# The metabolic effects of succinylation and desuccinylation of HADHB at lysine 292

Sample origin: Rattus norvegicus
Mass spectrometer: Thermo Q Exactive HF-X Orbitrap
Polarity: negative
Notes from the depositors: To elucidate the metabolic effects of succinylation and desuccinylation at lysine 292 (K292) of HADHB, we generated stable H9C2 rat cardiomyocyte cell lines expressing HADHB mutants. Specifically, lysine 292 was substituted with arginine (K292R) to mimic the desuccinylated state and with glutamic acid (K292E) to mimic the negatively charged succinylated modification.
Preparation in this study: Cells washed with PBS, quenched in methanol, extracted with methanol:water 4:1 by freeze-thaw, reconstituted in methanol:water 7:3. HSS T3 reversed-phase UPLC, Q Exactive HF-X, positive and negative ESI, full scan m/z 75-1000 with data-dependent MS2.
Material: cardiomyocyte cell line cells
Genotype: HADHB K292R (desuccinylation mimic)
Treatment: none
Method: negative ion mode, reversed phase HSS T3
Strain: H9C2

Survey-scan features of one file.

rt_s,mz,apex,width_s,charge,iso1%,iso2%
516,171.0666,2.7e6,5,-,-,-
516,186.0771,2.4e6,10,-,-,-
516,159.0667,2.1e6,6,-,-,-
516,91.0209,2.1e6,3,-,-,-
516,124.0505,1.8e6,4,-,-,-
516,109.0395,1.8e6,4,-,-,-
516,184.0620,1.3e6,15,-,-,-
516,148.0508,8.5e5,10,-,-,-
516,136.0505,8.2e5,11,-,-,-
516,182.0462,5.8e5,7,-,-,-
516,163.0615,1.3e6,7,-,-,-
516,367.3214,1.0e6,8,-,-,-
516,673.4637,8.7e5,6,-,-,-
516,386.2924,8.1e5,11,-,-,-
516,200.0929,7.8e5,9,-,-,-
516,283.1107,7.2e5,26,-,-,-
516,410.3269,6.4e5,3,-,-,-
517,134.0348,1.9e6,7,-,-,-
517,423.3837,9.3e5,5,-,-,-
517,237.0899,8.9e5,12,-,-,-
517,93.0082,8.9e5,10,-,-,-
517,174.0774,8.0e5,5,-,-,-
517,574.4522,7.4e5,9,-,-,-
517,160.0623,6.6e5,5,-,-,-
517,164.0456,5.4e5,5,-,-,-
517,201.0883,5.4e5,2,-,-,-
518,343.2849,1.8e6,8,-,-,-
518,724.5197,1.7e6,5,-,-,-
518,775.5533,1.3e6,7,-,-,-
518,790.5361,1.2e6,8,-,-,-
518,395.2923,5.5e5,7,-,-,-
518,398.2721,5.1e5,7,-,-,-
519,383.1895,2.4e6,5,1,36,-
519,338.2517,6.6e5,6,-,-,-
519,187.0612,6.3e5,11,-,-,-
519,460.3098,6.2e5,9,-,-,-
519,446.3758,2.0e6,6,1,48,-
519,122.0351,1.4e6,11,-,-,-
519,108.0385,9.2e5,11,-,-,-
519,119.9749,8.6e5,7,-,-,-
519,487.1575,7.6e5,7,-,-,-
519,629.4430,6.0e5,8,-,-,-
519,87.0024,5.0e5,8,-,-,-
520,377.2830,4.6e6,4,1,22,-
520,625.5788,2.1e6,4,-,-,-
520,166.0173,2.0e6,10,-,-,-
520,136.8908,1.9e6,9,-,-,-
520,795.1499,1.4e6,5,1,64,96
520,719.1471,1.3e6,4,1,44,79
520,495.3507,1.3e6,5,-,-,-
520,406.2441,8.5e5,9,-,-,-
520,327.2896,7.2e5,5,-,-,-
520,135.8938,6.0e5,23,-,-,-
521,134.8935,5.3e6,23,-,-,-
521,679.5003,7.6e5,4,-,-,-
521,253.1265,6.1e5,5,-,-,-
521,383.3529,5.5e5,4,-,-,-
521,509.4571,5.2e5,4,-,-,-
522,89.0234,5.8e6,4,-,-,-
522,240.0598,1.6e6,8,-,-,-
522,593.5541,1.3e6,4,-,-,-
522,301.0159,1.1e6,17,-,-,-
522,375.0350,6.7e5,8,-,-,-
522,529.3923,5.5e5,8,-,-,-
522,130.0401,4.3e6,3,-,-,-
522,132.0555,3.2e6,3,-,-,-
522,121.0507,2.6e6,3,-,-,-
522,147.0666,2.3e6,3,-,-,-
522,205.0727,1.7e6,10,-,-,-
522,326.2519,1.5e6,5,-,-,-
522,158.0459,1.5e6,3,-,-,-
522,422.3725,6.9e5,4,-,-,-
522,148.0617,6.5e5,10,-,-,-
522,150.0297,6.0e5,9,-,-,-
523,574.4961,2.2e6,5,1,37,-
523,298.0472,7.7e5,4,-,-,-
524,314.2511,6.5e6,4,1,24,-
524,299.0266,2.7e6,5,-,-,-
525,287.9932,6.9e6,3,-,-,-
525,819.5133,6.1e6,3,1,49,-
525,367.3585,5.7e6,6,-,-,-
525,745.5016,5.3e6,3,-,-,-
525,473.2805,3.9e6,11,-,-,-
525,771.5143,3.8e6,3,-,-,-
525,421.3683,3.7e6,6,-,-,-
525,297.2787,3.6e6,3,-,-,-
525,795.5098,3.5e6,4,-,-,-
525,379.3211,3.4e6,7,1,28,-
525,136.8616,3.1e6,5,-,-,-
525,311.2947,3.0e6,3,-,-,-
525,486.2867,2.6e6,12,-,-,-
525,474.3610,2.4e6,17,-,-,-
525,793.4985,2.3e6,2,-,-,-
525,446.3308,2.2e6,4,-,-,-
525,401.3268,2.2e6,3,-,-,-
525,444.3132,2.1e6,8,-,-,-
525,769.5019,2.0e6,4,-,-,-
525,817.5023,1.6e6,4,-,-,-
525,698.5156,1.3e6,6,-,-,-
525,734.5130,1.1e6,4,-,-,-
525,170.0449,5.1e5,13,-,-,-
525,396.9824,6.2e6,2,-,-,-
525,774.5447,5.8e6,6,1,49,-
525,621.3011,5.5e6,2,1,28,-
525,316.9778,5.3e6,3,-,-,-
525,772.5250,4.7e6,5,1,61,-
525,720.4951,4.3e6,4,1,52,-
525,127.0002,4.3e6,4,-,-,-
525,597.3059,4.3e6,2,-,-,-
525,697.3571,4.2e6,2,-,-,-
525,766.5422,4.2e6,6,1,54,-
525,283.0293,4.0e6,2,-,-,-
525,317.9763,3.9e6,3,-,-,-
525,398.9808,3.7e6,2,-,-,-
525,269.2489,3.5e6,13,1,23,-
525,436.2847,3.3e6,5,-,-,-
525,318.9737,3.0e6,2,-,-,-
525,571.2876,2.7e6,3,-,-,-
525,703.5483,2.4e6,3,-,-,-
525,462.3005,2.3e6,4,-,-,-
525,716.5240,2.2e6,7,-,-,-
525,390.2680,2.2e6,5,-,-,-
525,736.5289,2.2e6,6,-,-,-
525,762.5148,1.8e6,10,-,-,-
525,595.2890,1.7e6,3,-,-,-
525,417.3213,1.7e6,12,-,-,-
525,683.3385,1.6e6,3,-,-,-
525,740.5226,1.1e6,9,-,-,-
525,789.5348,1.0e6,4,-,-,-
525,760.5295,9.5e5,3,-,-,-
525,672.5004,7.1e5,11,-,-,-
525,83.1699,6.9e5,7,-,-,-
525,145.0605,5.8e5,9,-,-,-
526,339.1978,6.4e6,4,1,26,-
526,299.0052,6.3e6,3,-,-,-
526,230.9788,5.9e6,4,-,-,-
526,459.2268,4.5e6,3,-,-,-
526,457.2260,4.3e6,3,-,-,-
526,843.5943,2.7e6,5,-,-,-
526,742.5395,2.2e6,6,1,60,-
526,297.2423,1.9e6,16,1,26,-
526,389.2899,1.7e6,17,-,-,-
526,526.2929,1.6e6,5,-,-,-
526,461.2237,1.4e6,4,-,-,-
526,508.3413,1.3e6,5,-,-,-
526,158.9089,1.1e6,3,-,-,-
526,188.9845,1.0e6,3,-,-,-
526,234.9641,1.0e6,4,-,-,-
526,220.9960,9.9e5,2,-,-,-
526,295.2278,8.2e5,10,-,-,-
526,293.1783,7.3e5,7,-,-,-
526,218.1030,6.6e5,4,-,-,-
527,135.0299,6.3e6,19,-,-,-
527,816.5758,6.0e6,6,1,54,-
527,249.9784,5.7e6,8,-,-,-
527,408.9382,5.2e6,3,-,-,-
527,844.6072,4.6e6,6,1,53,21
527,764.5329,3.1e6,6,1,40,-
527,842.5958,2.8e6,5,-,-,-
527,840.5767,2.7e6,4,1,42,-
527,804.5774,2.6e6,5,1,44,-
527,151.0248,1.9e6,13,-,-,-
527,212.9268,1.8e6,7,-,-,-
527,211.9281,1.8e6,3,-,-,-
527,778.5630,1.7e6,7,-,-,-
527,764.6109,1.5e6,7,-,-,-
527,866.5946,1.5e6,5,1,55,-
527,297.1521,1.3e6,4,-,-,-
527,207.9335,1.3e6,4,-,-,-
527,362.2365,1.2e6,4,-,-,-
527,777.5622,1.2e6,7,-,-,-
527,501.2800,9.2e5,4,-,-,-
527,366.9246,9.0e5,3,-,-,-
527,689.5554,8.0e5,6,-,-,-
527,525.3037,5.1e5,5,-,-,-
528,184.8853,5.5e6,10,-,-,-
528,792.5718,4.3e6,6,1,44,-
528,183.0042,2.7e6,25,-,-,-
528,868.6111,2.7e6,7,1,53,-
528,789.6068,2.4e6,5,-,-,-
528,687.5469,2.4e6,7,1,47,-
528,243.0612,2.1e6,13,-,-,-
528,279.2319,1.9e6,16,1,24,-
528,737.5374,1.6e6,10,-,-,-
528,788.5348,1.4e6,4,-,-,-
528,461.3684,9.6e5,7,-,-,-
528,522.2858,8.5e5,6,-,-,-
528,218.9213,7.8e5,6,-,-,-
528,478.2940,6.8e5,7,-,-,-
528,494.2522,6.8e5,3,-,-,-
528,738.5148,6.7e5,7,-,-,-
528,271.2280,6.3e5,7,-,-,-
528,438.2972,5.6e5,7,-,-,-
528,852.6069,5.6e5,4,-,-,-
528,787.5974,5.5e5,4,-,-,-
528,554.3471,5.5e5,5,-,-,-
528,186.8824,3.4e6,10,1,11,-
528,759.5634,1.4e6,5,-,-,-
528,733.5522,5.0e5,4,-,-,-
529,164.0710,2.3e6,19,-,-,-
529,240.9691,1.5e6,7,-,-,-
529,194.8767,1.1e6,4,-,-,-
529,392.1196,6.8e5,29,-,-,-
530,242.9657,7.8e5,7,-,-,-
531,346.0558,1.7e6,17,-,-,-
531,192.8798,1.1e6,5,-,-,-
531,188.8803,6.1e5,23,-,-,-
531,118.0500,3.2e6,26,-,-,-
531,94.9798,1.9e6,6,-,-,-
531,88.0030,1.5e6,20,-,-,-
531,323.0276,8.1e5,16,-,-,-
531,799.5364,6.2e5,5,-,-,-
531,207.0503,6.1e5,17,-,-,-
531,227.9302,5.3e5,5,-,-,-
532,164.8349,2.3e6,7,-,-,-
532,192.9574,1.6e6,11,-,-,-
532,170.8328,1.3e6,6,-,-,-
532,172.8301,8.3e5,5,-,-,-
532,137.9857,7.3e5,10,-,-,-
532,767.5349,6.8e5,5,-,-,-
532,158.8456,5.3e5,36,-,-,-
533,326.1096,1.1e6,49,-,-,-
533,225.9332,9.2e5,27,-,-,-
533,794.5480,7.0e5,7,-,-,-
534,168.8356,6.9e5,10,-,-,-
534,199.8044,1.5e6,7,-,-,-
534,136.8908,8.8e5,6,-,-,-
534,201.8884,7.9e5,20,-,-,-
534,506.9174,6.4e5,19,-,-,-
535,197.8077,3.1e6,7,-,-,-
535,195.8101,2.6e6,7,-,-,-
535,119.9459,1.1e6,10,-,-,-
535,153.8677,1.0e6,5,-,-,-
535,255.8218,7.5e5,6,-,-,-
535,177.8441,6.4e5,8,-,-,-
535,563.9489,5.6e5,4,-,-,-
535,141.9351,5.2e5,6,-,-,-
535,199.9622,5.2e5,4,-,-,-
536,146.9652,4.5e6,13,-,-,-
536,294.4806,3.4e6,16,2,24,-
536,177.9118,3.1e6,6,-,-,-
536,99.9247,2.9e6,16,-,-,-
536,134.8935,2.4e6,7,-,-,-
536,179.9091,1.1e6,5,-,-,-
536,219.8545,9.1e5,9,-,-,-
536,156.9245,8.9e5,16,-,-,-
536,115.9195,7.6e5,4,-,-,-
536,174.8861,7.2e5,8,-,-,-
536,155.8648,7.1e5,5,-,-,-
536,179.8404,6.9e5,7,-,-,-
536,257.8189,6.3e5,8,-,-,-
536,242.1757,6.1e5,20,-,-,-
537,216.8530,1.5e6,5,-,-,-
537,529.9476,1.3e6,23,-,-,-
537,161.9128,9.0e5,4,-,-,-
537,221.8523,7.7e5,8,-,-,-
537,203.8853,6.1e5,15,-,-,-
537,262.9589,5.3e5,11,-,-,-
537,143.9902,9.7e5,13,-,-,-
537,549.9529,9.3e5,13,-,-,-
537,198.9310,8.7e5,9,-,-,-
537,181.9466,7.6e5,18,-,-,-
537,236.8876,6.3e5,21,-,-,-
537,258.9872,5.2e5,17,-,-,-
538,196.8940,3.3e6,28,1,13,-
538,524.9285,2.0e6,28,-,-,-
538,332.8997,1.4e6,17,-,-,-
538,290.9332,7.6e5,27,-,-,-
538,119.0380,5.9e5,8,-,-,-
539,181.0086,6.2e6,43,-,-,-
539,230.8678,8.8e5,27,-,-,-
540,273.4743,2.2e6,22,-,-,-
540,274.4726,6.7e5,20,-,-,-
540,422.9320,5.4e5,28,-,-,-
541,282.9659,2.9e6,21,-,-,-
541,140.9941,1.6e6,47,-,-,-
541,313.4573,1.3e6,24,-,-,-
542,408.9383,6.1e5,18,-,-,-
543,189.8573,2.2e6,22,-,-,-
543,138.9978,1.5e6,46,-,-,-
543,96.9624,9.3e5,9,-,-,-
543,301.9435,8.7e5,19,-,-,-
543,165.0181,7.3e5,12,-,-,-
543,255.0285,6.4e5,25,-,-,-
543,235.9494,1.3e6,16,-,-,-
544,187.8597,3.4e6,25,-,-,-
544,261.9612,2.2e6,22,-,-,-
544,211.9048,1.3e6,10,-,-,-
544,310.8345,1.0e6,22,-,-,-
544,214.8799,1.0e6,9,-,-,-
544,159.8778,6.6e5,28,-,-,-
544,576.9062,6.4e5,10,-,-,-
544,268.8683,5.3e5,24,-,-,-
545,292.9136,1.5e6,45,-,-,-
545,406.9355,9.2e5,25,-,-,-
545,627.9199,7.6e5,22,-,-,-
545,213.0173,6.1e5,19,-,-,-
546,308.9574,2.4e6,36,-,-,-
546,116.9371,1.1e6,14,-,-,-
546,200.9539,5.0e5,18,-,-,-
547,523.9438,1.0e6,29,-,-,-
547,161.8746,5.4e5,21,-,-,-
549,563.9489,5.7e5,23,-,-,-
549,576.9137,5.3e5,11,-,-,-
549,289.0092,1.2e6,22,-,-,-
550,382.5501,5.5e5,19,-,-,-
551,222.8417,9.5e5,27,-,-,-
552,224.8389,6.0e5,19,-,-,-
553,297.4428,2.2e6,46,-,-,-
554,364.9259,1.2e6,33,-,-,-
554,279.4497,6.4e5,11,-,-,-
554,286.8399,5.7e5,27,-,-,-
554,216.8772,5.3e5,4,-,-,-
555,340.8808,5.4e5,30,-,-,-
555,83.0241,3.8e6,3,-,-,-
555,283.4540,1.1e6,28,-,-,-
555,309.4581,5.6e5,25,-,-,-
556,252.4901,1.3e6,39,-,-,-
556,96.9755,1.2e6,29,-,-,-
556,384.8700,7.3e5,33,-,-,-
556,133.9436,5.3e5,22,-,-,-
559,106.0399,4.6e6,3,-,-,-
559,109.0396,3.3e6,3,-,-,-
559,92.0242,9.8e5,3,-,-,-
559,91.0292,8.0e5,3,-,-,-
559,107.0241,7.7e5,2,-,-,-
560,558.9008,9.4e5,43,-,-,-
561,85.0283,9.9e5,70,-,-,-
563,96.9764,1.2e6,7,-,-,-
564,136.0507,7.9e5,8,-,-,-
564,82.0287,7.8e5,25,-,-,-
568,271.9394,6.9e5,31,-,-,-
571,88.0030,8.9e5,13,-,-,-
572,99.0078,1.5e6,50,-,-,-
573,83.0241,6.9e6,17,1,4,-
590,92.0242,7.4e5,31,-,-,-
590,96.9752,1.2e6,13,-,-,-
